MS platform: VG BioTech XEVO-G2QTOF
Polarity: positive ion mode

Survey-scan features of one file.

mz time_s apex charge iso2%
184.980 411 1.2e2 - -
565.213 411 3.1e2 1 -
111.520 411 2.6e2 - -
527.205 411 1.8e2 - -
223.988 411 1.6e2 - -
203.179 411 1.4e2 - -
586.234 411 1.4e2 - -
188.953 411 1.3e2 - -
519.202 411 4.6e2 - -
565.204 411 3.7e2 1 -
102.012 411 1.6e2 - -
188.958 411 1.4e2 - -
148.060 411 1.2e2 - -
609.164 411 1.5e2 - -
94.044 411 1.4e2 - -
497.218 411 2.7e2 - -
648.213 411 2.2e2 - -
421.222 411 1.1e2 - -
149.132 412 1.2e2 - -
142.122 412 2.4e2 - -
171.134 412 1.3e2 - -
293.211 412 1.5e2 - -
128.950 412 1.4e2 - -
493.180 412 1.3e2 - -
90.505 412 2.3e2 - -
169.979 412 2.3e2 - -
186.984 412 1.4e2 - -
607.158 413 1.3e2 - -
183.136 413 1.1e2 - -
618.314 413 1.1e2 - -
102.014 413 1.3e2 - -
175.145 413 1.2e2 - -
228.196 413 3.5e2 - -
449.113 413 3.2e2 - -
155.106 413 1.4e2 - -
450.108 413 1.2e2 - -
130.968 413 2.1e2 - -
609.159 413 1.3e2 - -
149.930 413 1.2e2 - -
139.988 413 2.7e2 - -
509.171 413 1.4e2 - -
511.198 413 1.1e2 - -
175.150 414 1.5e2 - -
630.270 414 4.6e2 - -
90.507 414 2.7e2 - -
671.342 414 2.0e2 - -
186.980 414 1.7e2 - -
135.116 414 1.4e2 - -
102.032 414 1.3e2 - -
145.097 414 1.3e2 - -
163.038 414 4.5e2 - -
251.140 414 2.1e2 - -
151.034 414 1.4e2 - -
169.085 414 1.3e2 - -
441.304 414 1.5e2 - -
219.170 414 2.9e2 - -
631.284 414 2.2e2 - -
648.214 414 2.0e2 - -
293.209 414 1.7e2 - -
199.135 415 1.8e2 - -
185.153 415 1.8e2 - -
147.929 415 1.7e2 - -
188.957 415 1.5e2 - -
609.171 415 1.4e2 - -
355.105 415 1.4e2 - -
275.199 415 1.2e2 - -
181.122 415 5.1e2 - -
173.132 415 3.9e2 - -
202.166 415 2.0e2 - -
125.095 415 1.1e2 - -
145.100 415 3.0e2 - -
533.221 415 2.9e2 1 -
449.104 415 2.8e2 - -
193.157 415 1.9e2 - -
211.167 415 1.4e2 - -
171.144 415 1.4e2 - -
159.119 415 1.2e2 - -
169.980 416 2.0e2 - -
141.959 416 1.3e2 - -
186.985 416 1.2e2 - -
228.202 416 1.4e2 - -
158.006 416 2.4e2 - -
153.126 416 2.2e2 - -
527.197 416 1.4e2 - -
207.136 416 1.2e2 - -
223.986 416 1.6e2 - -
195.992 416 1.4e2 - -
202.171 416 1.2e2 - -
190.956 417 2.2e2 - -
301.290 417 1.9e2 1 -
675.260 417 5.2e2 - -
184.984 417 3.3e2 - -
139.984 417 2.6e2 - -
143.038 417 1.4e2 - -
609.156 417 1.1e2 - -
157.998 417 4.6e2 - -
677.270 417 2.7e2 - -
493.192 417 1.9e2 - -
455.278 417 1.3e2 - -
111.523 418 1.8e2 - -
509.184 418 1.6e2 - -
648.231 418 1.5e2 1 -
102.013 418 1.4e2 - -
158.155 418 4.4e2 - -
675.282 418 3.8e2 - -
130.965 418 2.0e2 - -
203.178 418 1.7e2 - -
141.984 418 1.3e2 - -
158.151 418 4.2e2 - -
676.288 418 3.0e2 1 -
142.124 418 1.5e2 - -
158.963 418 4.6e2 - -
251.138 418 2.2e2 - -
149.932 418 2.0e2 - -
169.975 418 2.0e2 - -
139.989 419 1.9e2 - -
449.106 419 3.4e2 - -
90.503 419 2.4e2 - -
111.520 419 2.0e2 - -
91.503 419 1.8e2 - -
527.190 419 1.5e2 - -
113.018 419 1.5e2 - -
185.154 419 1.3e2 - -
648.214 419 2.5e2 - -
493.183 419 1.4e2 - -
190.957 421 1.7e2 - -
541.214 421 1.3e2 - -
224.165 421 4.9e2 - -
223.063 421 1.7e2 - -
188.959 421 1.4e2 - -
185.150 421 1.2e2 - -
165.125 421 1.1e2 - -
355.102 421 2.0e2 - -
163.039 422 4.3e2 - -
211.170 422 1.8e2 - -
618.274 422 1.6e2 - -
171.995 422 1.5e2 - -
183.136 422 1.4e2 - -
527.187 422 1.7e2 - -
267.195 422 1.6e2 - -
186.980 422 1.5e2 - -
102.011 422 1.5e2 - -
558.255 422 1.4e2 - -
171.151 422 1.2e2 - -
112.517 423 1.8e2 - -
113.015 423 1.6e2 - -
94.046 423 1.4e2 - -
539.275 423 1.4e2 - -
203.175 423 2.5e2 - -
190.953 423 1.9e2 - -
147.929 423 1.4e2 - -
130.004 423 1.4e2 - -
110.019 423 2.8e2 - -
449.113 423 2.8e2 - -
90.507 423 2.6e2 - -
188.955 423 2.1e2 - -
149.929 423 1.2e2 - -
158.964 424 3.6e2 - -
527.198 424 1.7e2 - -
899.888 424 1.4e2 - -
449.121 424 1.2e2 - -
541.223 424 1.8e2 - -
558.253 424 1.6e2 - -
413.304 424 2.4e2 - -
183.134 424 2.1e2 - -
182.986 424 1.4e2 - -
113.059 424 1.2e2 - -
130.007 424 3.3e2 - -
223.985 424 1.6e2 - -
1124.606 424 1.1e2 - -
579.181 425 1.8e2 - -
102.013 425 1.2e2 - -
251.137 425 2.6e2 - -
142.122 425 3.2e2 - -
431.323 425 1.6e2 - -
295.229 425 1.4e2 - -
142.119 425 2.8e2 - -
153.127 426 2.1e2 - -
147.117 426 1.8e2 - -
143.034 426 1.5e2 - -
183.135 426 1.4e2 - -
156.990 426 1.4e2 - -
355.100 426 1.4e2 - -
190.956 426 1.2e2 - -
169.977 426 1.6e2 - -
167.145 426 1.6e2 - -
140.996 426 1.5e2 - -
195.990 426 1.4e2 - -
128.950 427 1.9e2 - -
214.086 427 1.5e2 - -
223.984 427 1.2e2 - -
102.033 427 1.3e2 - -
188.958 427 2.0e2 - -
293.214 427 1.3e2 - -
169.974 428 1.9e2 - -
141.984 428 1.3e2 - -
91.501 428 1.2e2 - -
149.932 428 1.2e2 - -
648.223 428 1.2e2 - -
149.131 428 2.2e2 - -
251.132 428 1.8e2 - -
199.171 428 1.7e2 - -
255.157 428 1.4e2 - -
541.211 429 5.1e2 - -
102.013 429 1.3e2 - -
541.204 429 4.5e2 - -
130.046 429 2.4e2 - -
433.325 429 2.3e2 - -
415.310 429 1.2e2 - -
433.335 429 3.1e2 - -
139.987 429 2.9e2 - -
171.144 429 1.4e2 - -
355.106 430 1.4e2 - -
143.040 430 1.3e2 - -
182.983 430 1.2e2 - -
130.009 430 3.1e2 - -
128.950 430 1.6e2 - -
201.162 432 1.4e2 - -
182.959 432 1.4e2 - -
156.989 432 1.7e2 - -
147.929 432 1.6e2 - -
185.151 432 1.4e2 - -
130.964 432 1.2e2 - -
529.192 433 1.3e2 - -
148.062 433 1.3e2 - -
224.163 433 5.0e2 - -
525.226 433 4.7e2 - -
110.019 433 3.0e2 - -
449.107 433 3.6e2 - -
527.188 433 3.6e2 - -
223.168 433 1.4e2 - -
185.155 433 1.3e2 - -
199.170 433 1.7e2 - -
542.264 433 1.2e2 - -
171.149 433 1.2e2 - -
393.057 433 1.2e2 - -
110.020 434 2.7e2 - -
156.992 434 1.8e2 - -
527.199 434 2.0e2 - -
186.952 434 1.4e2 - -
526.237 434 1.7e2 - -
467.243 434 2.3e2 - -
112.516 434 1.9e2 - -
169.978 434 1.9e2 - -
127.038 435 1.5e2 - -
251.201 435 1.4e2 - -
449.118 435 1.3e2 - -
140.995 435 1.2e2 - -
190.957 435 1.3e2 - -
111.520 435 2.2e2 - -
90.507 435 2.2e2 - -
130.048 435 1.5e2 - -
223.989 435 1.4e2 - -
203.178 436 1.4e2 - -
381.081 436 1.2e2 - -
131.531 436 1.1e2 - -
343.296 436 4.6e2 - -
188.956 436 1.6e2 - -
90.500 436 1.4e2 - -
648.219 436 1.2e2 - -
147.116 436 1.2e2 - -
253.216 436 1.8e2 - -
527.207 437 1.4e2 - -
183.135 437 1.3e2 - -
224.165 437 5.0e2 - -
251.141 437 2.7e2 - -
149.929 437 1.7e2 - -
190.955 437 1.3e2 - -
186.960 437 1.7e2 - -
153.125 437 1.6e2 - -
203.177 438 3.0e2 - -
295.230 438 1.7e2 - -
149.131 438 1.3e2 - -
204.138 438 1.9e2 - -
251.197 438 1.6e2 - -
151.035 438 1.2e2 - -
355.101 438 1.7e2 - -
130.965 439 2.0e2 - -
228.273 439 2.0e2 - -
277.174 439 1.5e2 - -
112.518 439 1.7e2 - -
353.092 439 1.5e2 - -
537.193 439 1.4e2 - -
158.003 439 4.9e2 - -
130.007 440 2.7e2 - -
186.956 440 1.9e2 - -
169.976 440 1.4e2 - -
499.238 440 2.2e2 - -
90.503 440 1.8e2 - -
147.930 440 1.7e2 - -
143.037 440 1.4e2 - -
186.982 440 2.1e2 - -
113.015 440 1.9e2 - -
91.503 440 1.2e2 - -
230.256 441 2.2e2 - -
186.959 441 1.4e2 - -
158.117 441 1.2e2 - -
113.017 441 1.6e2 - -
110.019 442 2.6e2 - -
94.044 442 1.6e2 - -
164.037 442 1.4e2 - -
158.961 443 5.9e2 - -
184.985 443 4.0e2 - -
171.994 443 1.5e2 - -
251.139 443 3.3e2 - -
616.290 443 2.4e2 - -
253.216 443 2.1e2 - -
143.041 443 2.1e2 - -
102.035 443 1.7e2 - -
188.962 443 1.6e2 - -
616.305 444 1.9e2 - -
355.100 444 1.6e2 - -
186.954 444 1.4e2 - -
130.050 444 1.8e2 - -
111.522 444 2.1e2 - -
223.986 444 1.3e2 - -
148.058 444 1.2e2 - -
528.190 444 1.3e2 - -
224.164 445 4.9e2 - -
648.220 445 1.2e2 - -
465.218 445 2.9e2 - -
648.208 445 1.9e2 - -
153.125 445 2.0e2 - -
143.039 445 1.6e2 - -
157.999 445 3.8e2 - -
465.226 445 2.9e2 - -
90.503 446 2.0e2 - -
186.979 446 1.6e2 - -
94.044 446 1.4e2 - -
149.930 446 1.8e2 - -
171.142 446 1.3e2 - -
163.146 446 1.2e2 - -
223.099 447 2.0e2 - -
251.141 447 2.0e2 - -
510.285 447 1.1e2 - -
449.106 447 2.8e2 - -
649.222 447 1.2e2 - -
223.094 447 1.9e2 - -
140.995 447 1.3e2 - -
158.963 448 3.8e2 - -
111.520 448 2.6e2 - -
150.024 448 1.8e2 - -
355.107 448 1.1e2 - -
224.167 448 3.2e2 - -
225.190 448 1.1e2 - -
128.951 448 1.6e2 - -
171.136 448 1.1e2 - -
505.193 449 2.9e2 - -
512.310 449 2.7e2 - -
91.504 449 1.6e2 - -
1007.091 449 1.4e2 - -
512.291 450 1.5e2 - -
153.128 450 2.1e2 - -
519.240 450 1.7e2 - -
130.965 450 1.7e2 - -
251.200 450 1.2e2 - -
147.933 450 1.4e2 - -
1004.554 450 1.1e2 - -
225.168 450 1.2e2 - -
1004.305 452 2.0e2 - -
199.171 452 1.2e2 - -
224.164 453 5.6e2 - -
251.137 453 2.3e2 - -
169.976 453 2.0e2 - -
188.956 453 1.7e2 - -
158.961 453 5.1e2 - -
195.994 453 2.0e2 - -
355.099 453 1.1e2 - -
449.096 453 1.1e2 - -
1007.333 453 1.1e2 - -
648.204 454 2.1e2 - -
102.011 454 1.4e2 - -
171.147 454 1.9e2 - -
1007.078 454 1.6e2 - -
199.167 454 1.5e2 - -
178.990 454 1.2e2 - -
169.979 455 1.5e2 - -
190.958 455 1.3e2 - -
253.216 455 1.2e2 - -
449.108 455 2.2e2 - -
188.960 455 1.9e2 - -
295.229 455 1.9e2 - -
130.008 455 3.4e2 - -
111.522 455 2.3e2 - -
143.039 455 1.6e2 - -
130.966 456 1.9e2 - -
251.202 456 1.4e2 - -
149.932 456 1.2e2 - -
91.502 456 1.1e2 - -
90.502 456 2.2e2 - -
177.053 456 1.2e2 - -
184.983 457 2.7e2 - -
142.125 457 1.9e2 - -
186.957 457 1.5e2 - -
185.155 457 1.8e2 - -
140.992 457 1.4e2 - -
139.988 457 2.5e2 - -
110.017 457 1.5e2 - -
157.997 457 2.0e2 - -
182.982 457 1.3e2 - -
